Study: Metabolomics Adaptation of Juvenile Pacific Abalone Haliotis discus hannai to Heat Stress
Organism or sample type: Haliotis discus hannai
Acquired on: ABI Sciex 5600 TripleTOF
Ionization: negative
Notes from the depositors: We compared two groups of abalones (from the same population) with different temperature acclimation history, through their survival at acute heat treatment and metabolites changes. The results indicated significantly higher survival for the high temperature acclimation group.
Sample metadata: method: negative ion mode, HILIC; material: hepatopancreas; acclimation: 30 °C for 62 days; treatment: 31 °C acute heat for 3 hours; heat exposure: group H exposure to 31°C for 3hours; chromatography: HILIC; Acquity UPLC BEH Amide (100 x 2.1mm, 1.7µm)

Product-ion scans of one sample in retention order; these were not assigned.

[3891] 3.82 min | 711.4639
(61.986, 29)  (78.957, 29)  (128.033, 29)  (152.040, 29)  (154.027, 29)  (171.072, 67)  (197.054, 29)  (200.042, 29)  (215.066, 67)  (222.000, 29)  (225.927, 29)  (236.024, 29)  (249.049, 67)  (257.927, 29)  (258.996, 29)  (282.032, 29)  (316.133, 29)  (334.361, 29)  (341.304, 29)  (357.295, 33)  (371.166, 29)  (372.963, 29)  (419.341, 33)  (495.352, 100)  (597.299, 67)  (599.313, 33)  (651.304, 67)  (679.362, 33)

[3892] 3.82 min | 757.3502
(62.965, 7)  (115.034, 7)  (154.020, 7)  (215.068, 7)  (250.971, 7)  (330.975, 7)  (356.971, 7)  (370.998, 7)  (373.012, 7)  (382.042, 7)  (395.273, 7)  (413.005, 9)  (415.006, 7)  (422.171, 7)  (431.033, 17)  (433.025, 9)  (434.105, 7)  (495.330, 9)  (531.934, 7)  (561.118, 7)  (561.251, 7)  (581.256, 7)  (588.208, 7)  (617.239, 9)  (637.261, 17)  (694.296, 9)  (697.095, 9)  (697.284, 100)

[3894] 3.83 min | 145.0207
(41.006, 43)  (43.016, 43)  (45.000, 43)  (55.020, 100)  (56.995, 50)  (59.014, 43)  (63.951, 43)  (71.019, 43)  (72.995, 43)  (83.015, 50)  (96.965, 43)  (99.043, 43)  (100.922, 100)

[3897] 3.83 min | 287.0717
(59.013, 6)  (97.027, 6)  (99.009, 6)  (112.018, 9)  (115.020, 100)  (122.978, 6)  (129.016, 9)  (141.017, 6)  (187.045, 9)  (215.037, 6)  (225.165, 6)

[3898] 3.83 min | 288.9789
(59.013, 67)  (61.988, 100)  (73.039, 29)  (78.958, 29)  (80.912, 29)  (83.012, 29)  (84.023, 29)  (84.937, 29)  (87.003, 29)  (88.002, 29)  (89.024, 33)  (90.026, 29)  (97.042, 29)  (98.951, 67)  (113.065, 33)  (115.025, 100)  (124.968, 33)  (127.013, 33)  (128.013, 67)  (129.024, 33)  (142.095, 33)  (143.031, 67)  (146.967, 33)  (154.944, 67)  (193.930, 33)  (211.140, 33)  (240.939, 33)  (252.965, 67)

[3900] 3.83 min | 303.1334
(59.015, 100)  (61.989, 50)  (71.050, 43)  (74.023, 43)  (78.918, 43)  (80.974, 43)  (89.028, 50)  (92.036, 43)  (109.035, 50)  (110.028, 50)  (111.031, 50)  (112.953, 50)  (116.032, 43)  (119.972, 43)  (122.978, 43)  (124.042, 43)  (128.035, 50)  (129.015, 100)  (135.032, 100)  (136.899, 43)  (138.988, 43)  (142.052, 43)  (153.060, 43)  (159.016, 43)  (160.065, 43)  (167.051, 50)  (231.003, 50)  (243.040, 50)

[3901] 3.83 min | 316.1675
(44.997, 29)  (59.012, 67)  (61.987, 100)  (71.019, 29)  (78.922, 29)  (79.959, 29)  (80.917, 29)  (89.025, 33)  (90.024, 29)  (96.008, 33)  (98.018, 33)  (99.061, 29)  (100.936, 29)  (110.022, 29)  (113.035, 33)  (114.056, 29)  (115.086, 33)  (117.021, 29)  (122.950, 29)  (124.004, 29)  (124.973, 33)  (175.036, 33)  (185.114, 33)  (201.127, 33)  (228.165, 33)  (238.158, 67)  (256.246, 67)  (272.168, 33)

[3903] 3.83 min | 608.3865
(113.023, 50)  (116.982, 21)  (122.970, 25)  (130.024, 21)  (131.034, 21)  (133.992, 21)  (140.992, 21)  (145.049, 100)  (152.996, 21)  (154.062, 21)  (179.013, 21)  (180.849, 21)  (189.045, 21)  (198.055, 21)  (200.038, 21)  (247.000, 21)  (255.046, 21)  (255.239, 50)  (255.904, 21)  (286.158, 21)  (304.950, 21)  (409.232, 21)  (420.129, 21)  (435.247, 21)  (444.923, 21)  (542.337, 50)  (549.287, 50)  (590.190, 25)

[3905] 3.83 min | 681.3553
(301.209, 5)  (599.324, 6)  (617.274, 100)

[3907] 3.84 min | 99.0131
(41.005, 100)  (41.999, 43)  (55.022, 43)  (59.015, 100)  (81.953, 43)  (82.953, 100)

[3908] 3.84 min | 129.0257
(68.997, 100)  (85.024, 100)

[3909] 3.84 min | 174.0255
(40.018, 86)  (61.990, 100)  (68.026, 86)  (71.057, 86)  (79.954, 86)  (85.045, 86)  (92.048, 86)  (114.056, 86)  (130.038, 86)  (137.930, 100)

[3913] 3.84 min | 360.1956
(59.017, 33)  (60.018, 33)  (61.986, 33)  (78.921, 29)  (82.024, 29)  (83.978, 29)  (86.021, 29)  (89.028, 29)  (108.082, 29)  (113.021, 29)  (119.049, 29)  (122.975, 29)  (124.977, 29)  (125.867, 29)  (126.058, 33)  (128.041, 33)  (145.061, 29)  (152.076, 33)  (157.089, 100)  (170.037, 29)  (173.017, 29)  (189.038, 29)  (200.005, 29)  (211.113, 29)  (217.000, 67)  (223.952, 29)  (255.237, 67)  (286.140, 33)

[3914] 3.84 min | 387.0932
(43.002, 29)  (59.013, 100)  (61.987, 33)  (74.026, 29)  (79.955, 29)  (80.916, 29)  (82.008, 29)  (83.047, 29)  (87.009, 29)  (101.029, 29)  (111.085, 29)  (122.978, 33)  (129.021, 29)  (131.026, 29)  (141.010, 29)  (147.060, 29)  (157.087, 33)  (171.049, 33)  (200.013, 67)  (215.038, 100)  (221.963, 29)  (227.008, 29)  (240.048, 29)  (241.073, 29)  (242.916, 29)  (243.058, 29)  (257.052, 33)  (369.050, 67)

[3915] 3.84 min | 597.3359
(122.975, 14)  (152.996, 100)  (241.007, 59)  (281.245, 95)  (315.052, 62)  (417.237, 53)  (595.450, 18)

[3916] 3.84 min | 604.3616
(61.990, 8)  (152.036, 12)  (281.250, 5)  (597.307, 100)

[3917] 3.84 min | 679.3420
(79.958, 8)  (99.922, 7)  (121.946, 7)  (123.976, 7)  (135.973, 7)  (146.961, 7)  (220.022, 7)  (281.247, 7)  (284.116, 7)  (292.998, 7)  (315.042, 8)  (389.181, 7)  (393.813, 7)  (411.205, 7)  (415.927, 7)  (417.240, 8)  (424.077, 7)  (429.063, 7)  (440.016, 7)  (499.022, 8)  (514.982, 8)  (597.300, 100)  (603.274, 8)  (604.303, 8)  (619.294, 8)  (629.217, 8)  (647.223, 15)  (661.248, 15)

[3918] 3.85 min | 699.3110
(61.987, 11)  (122.974, 11)  (124.980, 11)  (140.985, 11)  (166.014, 11)  (189.040, 11)  (196.000, 11)  (227.092, 11)  (237.978, 11)  (315.055, 11)  (333.221, 11)  (337.080, 11)  (355.049, 11)  (402.980, 11)  (433.976, 11)  (455.953, 11)  (472.985, 11)  (475.467, 11)  (495.033, 11)  (533.151, 11)  (537.088, 11)  (541.163, 11)  (541.589, 11)  (551.227, 11)  (597.321, 25)  (617.271, 100)  (619.270, 12)  (679.312, 12)

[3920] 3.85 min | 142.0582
(50.007, 33)  (59.022, 33)  (60.017, 100)  (65.015, 29)  (68.016, 100)  (70.034, 29)  (79.956, 29)  (96.049, 29)

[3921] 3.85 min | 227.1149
(41.999, 43)  (43.022, 43)  (57.000, 43)  (59.022, 100)  (61.988, 100)  (66.035, 43)  (67.031, 43)  (68.993, 43)  (71.016, 50)  (72.007, 43)  (74.992, 43)  (76.969, 43)  (82.027, 43)  (83.012, 43)  (86.022, 50)  (98.023, 43)  (100.951, 43)  (109.029, 43)  (111.037, 43)  (112.990, 43)  (114.056, 50)  (114.973, 50)  (116.075, 43)  (119.023, 43)  (123.025, 43)  (127.087, 43)  (129.021, 43)  (183.113, 50)

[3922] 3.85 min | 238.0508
(60.012, 21)  (61.985, 25)  (63.989, 21)  (79.958, 75)  (80.970, 75)  (94.065, 21)  (98.030, 21)  (106.985, 21)  (124.004, 25)  (127.007, 21)  (131.933, 21)  (145.067, 21)  (150.021, 100)  (151.052, 21)  (155.904, 21)  (159.961, 21)  (161.068, 21)  (164.039, 21)  (177.973, 21)  (182.061, 21)  (191.002, 25)  (194.001, 25)  (195.112, 21)  (195.949, 21)

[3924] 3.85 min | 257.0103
(57.037, 43)  (59.016, 100)  (61.986, 100)  (62.996, 43)  (73.042, 43)  (76.970, 43)  (82.028, 43)  (83.049, 43)  (96.962, 43)  (99.000, 43)  (100.930, 43)  (108.044, 43)  (112.018, 43)  (114.975, 50)  (115.914, 43)  (122.056, 43)  (131.002, 50)  (132.041, 43)  (132.926, 43)  (145.081, 43)  (148.041, 43)  (156.946, 43)  (158.960, 50)  (168.050, 43)  (171.118, 43)  (172.081, 43)  (175.025, 50)  (178.046, 43)

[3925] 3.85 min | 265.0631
(59.012, 7)  (66.010, 7)  (80.966, 13)  (150.024, 100)  (178.018, 7)  (220.026, 7)

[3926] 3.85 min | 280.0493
(45.989, 29)  (58.030, 29)  (59.015, 100)  (60.014, 29)  (61.986, 33)  (71.014, 29)  (72.004, 29)  (80.921, 29)  (83.012, 29)  (89.028, 33)  (100.041, 67)  (101.025, 67)  (111.021, 29)  (119.037, 33)  (120.026, 29)  (124.009, 29)  (124.972, 29)  (150.024, 33)  (152.043, 29)  (167.113, 29)  (173.038, 29)  (181.004, 33)  (198.119, 29)  (204.051, 29)  (220.181, 29)  (236.089, 29)

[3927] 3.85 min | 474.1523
(61.991, 67)  (78.923, 33)  (79.960, 29)  (80.909, 29)  (94.981, 29)  (96.962, 100)  (99.007, 29)  (101.029, 29)  (122.977, 33)  (127.073, 29)  (134.894, 29)  (139.989, 29)  (153.997, 29)  (156.141, 29)  (159.089, 29)  (161.054, 29)  (197.123, 29)  (216.998, 29)  (218.003, 29)  (228.040, 29)  (235.037, 29)  (264.958, 29)  (269.093, 29)  (270.996, 29)  (277.222, 29)  (286.064, 29)  (300.169, 29)  (303.984, 29)

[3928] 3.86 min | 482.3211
(61.988, 29)  (72.007, 29)  (83.017, 29)  (96.008, 29)  (130.086, 100)  (136.044, 29)  (142.054, 29)  (168.050, 29)  (175.008, 29)  (177.005, 29)  (201.057, 29)  (205.091, 29)  (210.952, 29)  (215.054, 29)  (256.998, 29)  (257.201, 29)  (261.176, 29)  (296.225, 33)  (298.093, 29)  (306.073, 29)  (307.217, 29)  (310.125, 29)  (312.103, 29)  (317.987, 33)  (323.143, 29)  (351.183, 33)  (399.945, 33)  (474.116, 67)

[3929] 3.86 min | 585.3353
(71.052, 21)  (78.959, 21)  (129.021, 21)  (130.021, 21)  (132.864, 50)  (141.020, 21)  (145.047, 21)  (152.993, 100)  (154.025, 21)  (158.084, 25)  (189.038, 75)  (190.051, 25)  (203.059, 21)  (222.994, 21)  (235.034, 21)  (241.007, 75)  (241.793, 21)  (251.110, 21)  (269.245, 75)  (315.055, 100)  (333.070, 25)  (404.315, 21)  (405.231, 50)  (410.320, 21)  (433.880, 21)  (439.203, 21)  (446.166, 21)  (482.281, 25)

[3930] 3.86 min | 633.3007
(80.914, 6)  (152.989, 6)  (181.000, 6)  (188.055, 6)  (213.090, 6)  (238.032, 6)  (241.016, 15)  (253.082, 6)  (269.252, 6)  (300.118, 6)  (301.217, 6)  (304.906, 6)  (305.171, 6)  (312.106, 6)  (315.062, 6)  (315.192, 6)  (316.938, 6)  (317.204, 6)  (333.976, 6)  (345.967, 6)  (370.988, 6)  (457.241, 6)  (463.963, 6)  (466.992, 6)  (469.227, 6)  (486.956, 6)  (559.160, 7)  (585.306, 100)

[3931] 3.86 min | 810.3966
(61.992, 50)  (119.052, 43)  (119.947, 43)  (122.982, 43)  (182.061, 43)  (217.010, 43)  (229.096, 50)  (233.046, 43)  (241.097, 43)  (259.109, 50)  (274.019, 43)  (303.122, 43)  (354.210, 43)  (358.128, 43)  (371.012, 43)  (418.191, 43)  (444.185, 43)  (453.049, 43)  (460.959, 43)  (471.672, 43)  (473.165, 43)  (569.942, 43)  (587.054, 43)  (633.270, 50)  (703.314, 100)  (750.186, 50)  (766.349, 100)  (780.316, 50)

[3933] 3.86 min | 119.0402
(59.015, 100)

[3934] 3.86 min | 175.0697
(59.014, 100)

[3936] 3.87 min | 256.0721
(57.975, 29)  (59.016, 100)  (61.991, 33)  (72.991, 29)  (80.969, 29)  (83.051, 29)  (98.022, 29)  (100.041, 67)  (101.025, 29)  (103.022, 29)  (123.993, 29)  (126.003, 29)  (127.052, 29)  (152.000, 29)  (168.028, 29)  (169.073, 29)  (175.014, 29)  (176.015, 29)  (194.042, 29)  (210.114, 29)  (213.039, 29)  (220.020, 29)  (228.934, 67)  (235.041, 67)

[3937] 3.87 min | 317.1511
(59.017, 33)  (61.987, 100)  (71.013, 29)  (81.037, 29)  (83.049, 29)  (84.991, 29)  (87.007, 33)  (91.041, 29)  (95.974, 29)  (98.026, 29)  (99.042, 29)  (108.937, 29)  (110.016, 29)  (113.041, 33)  (122.975, 67)  (126.900, 33)  (127.038, 29)  (136.997, 29)  (138.977, 29)  (140.034, 33)  (141.005, 29)  (159.020, 33)  (176.999, 33)  (187.008, 33)  (221.139, 33)  (235.036, 33)  (243.106, 33)  (256.928, 33)

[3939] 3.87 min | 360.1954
(42.001, 29)  (58.033, 29)  (61.989, 67)  (62.938, 29)  (74.022, 33)  (80.961, 29)  (82.031, 29)  (86.997, 29)  (95.023, 33)  (97.043, 29)  (98.001, 29)  (99.007, 29)  (108.081, 29)  (113.026, 29)  (114.022, 29)  (119.949, 29)  (122.977, 33)  (137.071, 33)  (157.083, 33)  (177.055, 33)  (187.103, 33)  (192.910, 29)  (200.136, 100)  (217.012, 67)  (217.998, 33)  (226.155, 33)  (229.115, 33)  (317.136, 33)

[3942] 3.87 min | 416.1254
(61.988, 100)  (73.029, 4)  (298.134, 4)  (353.100, 4)

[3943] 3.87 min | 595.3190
(61.990, 100)  (116.974, 43)  (124.978, 43)  (126.000, 43)  (152.991, 50)  (153.899, 43)  (155.990, 43)  (174.991, 43)  (192.949, 43)  (194.077, 43)  (207.071, 43)  (222.149, 43)  (224.061, 43)  (227.067, 50)  (235.013, 43)  (239.065, 43)  (241.016, 50)  (257.995, 43)  (261.058, 50)  (279.238, 100)  (287.010, 43)  (305.962, 43)  (315.042, 100)  (415.219, 50)  (416.107, 43)  (435.242, 100)  (533.248, 50)  (551.279, 50)

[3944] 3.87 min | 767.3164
(152.991, 33)  (241.005, 29)  (296.102, 29)  (303.232, 29)  (371.911, 29)  (376.039, 29)  (387.171, 29)  (388.992, 29)  (392.080, 29)  (435.204, 29)  (479.234, 29)  (507.242, 67)  (526.126, 29)  (528.246, 29)  (548.906, 29)  (549.077, 29)  (551.279, 29)  (581.134, 29)  (593.298, 29)  (593.401, 29)  (595.295, 100)  (595.865, 29)  (602.921, 29)  (606.955, 29)  (609.232, 29)  (615.007, 29)  (646.961, 33)  (749.277, 33)

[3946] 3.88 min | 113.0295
(41.004, 43)  (45.003, 43)  (51.026, 50)  (53.004, 43)  (69.000, 100)  (79.961, 50)  (95.954, 100)

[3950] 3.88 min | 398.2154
(61.988, 40)  (78.961, 17)  (79.954, 17)  (87.008, 17)  (92.029, 17)  (94.026, 17)  (122.975, 17)  (124.975, 17)  (126.894, 17)  (127.963, 17)  (131.090, 17)  (133.054, 17)  (140.009, 17)  (145.061, 17)  (155.082, 17)  (180.065, 17)  (196.038, 20)  (199.131, 17)  (201.005, 17)  (201.149, 100)  (206.019, 17)  (212.135, 17)  (218.040, 20)  (223.120, 17)  (234.939, 17)  (276.049, 17)  (277.032, 17)  (389.070, 40)

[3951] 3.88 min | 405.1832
(59.015, 5)  (61.990, 11)  (74.024, 11)  (80.914, 6)  (83.012, 5)  (94.984, 5)  (96.960, 5)  (105.986, 5)  (110.034, 5)  (118.057, 5)  (122.970, 5)  (124.054, 5)  (124.972, 5)  (127.054, 6)  (158.960, 11)  (159.875, 5)  (179.094, 6)  (186.993, 6)  (201.157, 6)  (223.110, 22)  (231.044, 5)  (236.143, 11)  (241.086, 6)  (254.143, 17)  (265.184, 5)  (298.141, 100)  (342.169, 11)  (344.977, 6)

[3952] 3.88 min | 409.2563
(61.994, 11)  (73.038, 11)  (78.961, 25)  (80.921, 13)  (90.986, 11)  (96.905, 11)  (112.003, 11)  (114.056, 11)  (122.975, 25)  (124.007, 11)  (128.029, 11)  (129.067, 11)  (152.010, 11)  (152.991, 100)  (155.012, 11)  (187.003, 11)  (188.063, 13)  (210.997, 11)  (221.053, 11)  (223.124, 11)  (227.029, 11)  (236.999, 11)  (243.071, 11)  (248.976, 11)  (254.158, 11)  (298.141, 13)  (327.192, 13)  (371.223, 13)

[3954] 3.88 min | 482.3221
(61.988, 100)  (85.999, 86)  (110.973, 86)  (122.978, 86)  (126.908, 86)  (130.091, 100)  (145.062, 86)  (154.020, 86)  (156.035, 86)  (158.087, 86)  (162.006, 86)  (166.059, 86)  (174.898, 86)  (183.019, 86)  (214.088, 86)  (216.923, 86)  (223.110, 86)  (248.978, 86)  (260.994, 86)  (272.207, 86)  (275.995, 86)  (284.943, 86)  (289.054, 86)  (296.240, 100)  (309.185, 86)  (312.992, 86)  (351.217, 100)  (438.255, 100)

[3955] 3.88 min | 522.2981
(45.999, 43)  (78.919, 43)  (80.921, 43)  (97.052, 43)  (121.994, 43)  (122.975, 100)  (124.969, 43)  (126.900, 50)  (152.038, 43)  (152.994, 50)  (167.013, 43)  (168.011, 43)  (169.055, 43)  (171.012, 43)  (186.087, 100)  (200.032, 43)  (201.071, 43)  (240.185, 43)  (276.939, 43)  (280.039, 43)  (282.965, 43)  (299.057, 43)  (341.146, 43)  (342.237, 43)  (351.117, 43)  (370.065, 43)  (442.265, 100)  (482.315, 50)

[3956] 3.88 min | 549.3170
(61.989, 100)  (78.957, 29)  (80.918, 67)  (92.927, 29)  (97.071, 29)  (111.046, 29)  (119.949, 29)  (122.972, 29)  (128.036, 29)  (139.826, 29)  (153.092, 29)  (154.004, 33)  (154.982, 29)  (156.048, 29)  (183.095, 29)  (264.050, 33)  (384.981, 33)  (404.999, 29)  (406.970, 33)  (409.048, 29)  (410.157, 29)  (412.942, 29)  (414.085, 29)  (429.057, 29)  (431.226, 29)  (442.274, 33)  (486.261, 33)  (488.986, 33)

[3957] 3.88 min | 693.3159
(61.986, 43)  (132.033, 43)  (154.034, 43)  (202.013, 43)  (206.023, 43)  (209.003, 43)  (234.003, 43)  (280.992, 43)  (287.027, 43)  (296.092, 43)  (326.125, 43)  (385.144, 43)  (387.113, 43)  (404.154, 43)  (425.157, 43)  (437.205, 43)  (441.205, 43)  (465.050, 43)  (573.231, 50)  (599.242, 100)  (601.214, 50)  (617.263, 100)  (625.229, 50)  (627.296, 50)  (643.207, 50)  (657.293, 50)  (661.244, 50)  (675.278, 50)

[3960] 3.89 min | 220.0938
(59.017, 100)  (61.991, 100)  (80.964, 100)  (83.012, 100)  (100.041, 86)  (104.056, 86)  (115.975, 86)  (152.036, 86)  (205.131, 86)

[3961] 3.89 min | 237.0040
(59.011, 67)  (61.990, 33)  (63.012, 29)  (66.010, 29)  (69.013, 29)  (71.013, 29)  (75.014, 29)  (79.961, 29)  (99.929, 29)  (100.933, 29)  (110.013, 29)  (110.987, 29)  (112.009, 29)  (114.973, 33)  (116.950, 67)  (132.978, 29)  (145.050, 29)  (149.029, 29)  (158.960, 100)  (165.032, 29)  (166.051, 29)  (176.969, 67)  (177.074, 29)  (180.007, 29)  (180.964, 29)  (190.022, 29)  (220.166, 29)

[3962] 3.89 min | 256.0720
(42.002, 43)  (42.999, 43)  (44.999, 43)  (57.975, 43)  (59.016, 100)  (61.988, 50)  (64.018, 43)  (66.005, 43)  (75.007, 43)  (78.035, 43)  (80.967, 50)  (83.016, 43)  (98.026, 50)  (99.043, 43)  (100.046, 50)  (101.023, 43)  (107.060, 43)  (108.041, 43)  (111.019, 43)  (114.972, 43)  (118.981, 43)  (132.038, 43)  (151.045, 43)  (156.065, 43)  (158.960, 43)  (159.886, 43)  (160.040, 43)  (228.938, 50)

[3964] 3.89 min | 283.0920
(61.988, 100)

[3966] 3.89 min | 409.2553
(59.014, 50)  (61.991, 21)  (78.962, 50)  (80.036, 21)  (99.018, 21)  (103.006, 21)  (112.981, 25)  (113.948, 21)  (122.980, 21)  (124.011, 21)  (147.083, 21)  (150.979, 21)  (152.000, 21)  (153.001, 100)  (167.007, 21)  (170.999, 21)  (179.116, 21)  (188.021, 21)  (196.069, 21)  (200.983, 21)  (204.968, 25)  (227.061, 21)  (228.036, 21)  (231.142, 21)  (235.164, 21)  (281.987, 21)  (283.256, 21)  (349.040, 25)

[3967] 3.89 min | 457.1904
(61.988, 100)  (153.001, 5)
